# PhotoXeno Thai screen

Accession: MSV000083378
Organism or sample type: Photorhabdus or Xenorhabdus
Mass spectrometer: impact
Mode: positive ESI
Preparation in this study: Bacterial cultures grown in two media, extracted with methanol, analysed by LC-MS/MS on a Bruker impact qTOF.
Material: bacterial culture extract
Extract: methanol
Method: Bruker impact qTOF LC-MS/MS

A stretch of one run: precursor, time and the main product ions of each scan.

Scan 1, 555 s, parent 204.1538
Mass	Relative intensity
103.055	32
105.069	97
115.052	100
117.070	50
128.060	64
129.063	26
141.068	34
146.057	34
147.014	32
160.075	34

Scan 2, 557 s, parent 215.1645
Mass	Relative intensity
105.069	4
107.048	7
121.027	3
135.043	9
158.190	100
159.194	12
211.142	7
213.091	8

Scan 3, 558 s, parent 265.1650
Mass	Relative intensity
103.053	14
107.048	65
135.043	80
152.063	16
165.070	16
167.086	23
177.069	15
183.091	7
195.081	19
213.091	100

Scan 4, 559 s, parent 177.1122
Mass	Relative intensity
95.084	100
115.055	52
116.059	46
117.070	39
128.062	61
129.068	31
131.977	28
132.044	28
145.064	30
153.103	31

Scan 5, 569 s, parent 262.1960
Mass	Relative intensity
105.068	21
107.083	12
129.069	44
142.064	13
156.080	34
166.064	11
167.072	48
168.076	11
183.092	100
184.096	13

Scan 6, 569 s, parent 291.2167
Mass	Relative intensity
103.053	41
105.070	50
115.959	75
117.069	42
117.960	38
131.048	100
138.980	26
150.055	44
243.045	37
289.128	26

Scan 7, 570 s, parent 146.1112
Mass	Relative intensity
95.048	9
102.046	9
103.053	100
104.056	8
105.044	6
105.057	8
115.053	13
126.964	6
131.049	10
144.079	12

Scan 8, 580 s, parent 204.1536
Mass	Relative intensity
96.936	25
102.013	26
105.068	40
107.047	24
112.076	23
126.045	38
128.060	100
129.069	65
155.060	59
157.068	36

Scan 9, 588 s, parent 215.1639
Mass	Relative intensity
98.057	34
103.053	48
105.069	100
115.045	20
133.930	22
140.051	25
142.080	23
154.076	23
170.075	25
211.145	48

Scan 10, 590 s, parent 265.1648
Mass	Relative intensity
105.068	27
118.921	38
129.068	32
136.930	100
154.943	55
156.080	34
183.092	63
184.095	32
214.991	21
261.136	32

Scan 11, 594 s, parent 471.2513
Mass	Relative intensity
120.965	7
145.998	11
195.004	11
271.984	10
297.241	6
311.256	35
351.250	8
413.205	8
431.216	100
432.220	25

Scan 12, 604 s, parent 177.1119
Mass	Relative intensity
101.948	24
103.052	50
106.062	52
107.947	20
115.053	100
117.068	29
118.074	23
155.934	20
167.055	21
174.023	21

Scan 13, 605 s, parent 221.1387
Mass	Relative intensity
103.051	22
105.043	17
105.068	100
109.090	11
120.066	11
122.094	17
125.072	11
137.090	16
178.127	17
200.069	13

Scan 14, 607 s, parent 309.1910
Mass	Relative intensity
131.000	70
147.079	59
149.012	61
150.054	92
159.079	58
185.007	66
279.178	64
281.128	100
282.279	81
305.707	69

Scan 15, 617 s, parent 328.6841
Mass	Relative intensity
105.067	29
117.068	27
119.085	42
131.048	38
292.178	27
295.683	26
304.684	26
312.675	64
314.683	34
321.680	100

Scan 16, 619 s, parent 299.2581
Mass	Relative intensity
95.084	100
103.054	36
105.068	70
109.099	36
122.096	35
136.930	51
220.085	36
228.976	42
285.143	38
299.254	67

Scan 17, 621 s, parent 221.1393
Mass	Relative intensity
95.083	14
103.055	21
105.068	100
106.074	18
114.955	12
131.975	15
143.981	14
144.977	12
156.967	12
179.106	14

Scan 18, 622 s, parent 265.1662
Mass	Relative intensity
103.053	32
105.068	39
116.983	21
118.920	32
128.060	30
138.962	30
146.973	23
156.976	23
183.092	100
184.096	29

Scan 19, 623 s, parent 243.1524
Mass	Relative intensity
95.047	3
98.982	6
103.053	16
104.061	2
105.069	100
106.072	13
120.080	9
122.095	5
153.067	2
154.071	4

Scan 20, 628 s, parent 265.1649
Mass	Relative intensity
136.929	48
152.062	100
165.070	64
180.057	48
197.061	51
211.076	64
223.076	45
225.055	61
226.061	84
254.057	76

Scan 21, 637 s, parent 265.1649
Mass	Relative intensity
117.068	30
121.065	37
149.059	33
152.062	29
165.070	61
167.085	33
177.070	32
194.073	29
212.083	55
227.106	100

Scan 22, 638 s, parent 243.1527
Mass	Relative intensity
98.059	4
103.053	10
105.069	100
106.071	13
118.920	4
120.080	6
122.095	7
154.074	4
186.221	27
187.223	4

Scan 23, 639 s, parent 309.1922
Mass	Relative intensity
95.082	90
105.070	70
109.100	55
129.067	65
136.931	72
204.102	100
251.100	95
265.112	57
280.136	77
293.161	57

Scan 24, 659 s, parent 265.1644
Mass	Relative intensity
105.069	34
109.100	13
117.069	100
118.072	13
129.069	35
131.084	37
155.082	15
183.092	43
184.095	14
261.137	18

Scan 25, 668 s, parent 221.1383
Mass	Relative intensity
96.935	35
98.066	17
105.068	100
107.049	22
115.054	21
119.047	14
120.078	15
134.094	19
141.066	22
146.061	21

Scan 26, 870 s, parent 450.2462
Mass	Relative intensity
105.068	24
107.966	15
120.010	100
147.116	84
175.034	59
344.141	29
400.205	15
413.270	24
427.246	25
450.249	25

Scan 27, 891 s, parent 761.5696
Mass	Relative intensity
99.080	1
117.090	2
133.085	3
144.076	2
166.091	2
175.033	1
177.112	1
188.103	1
393.297	3
761.572	100
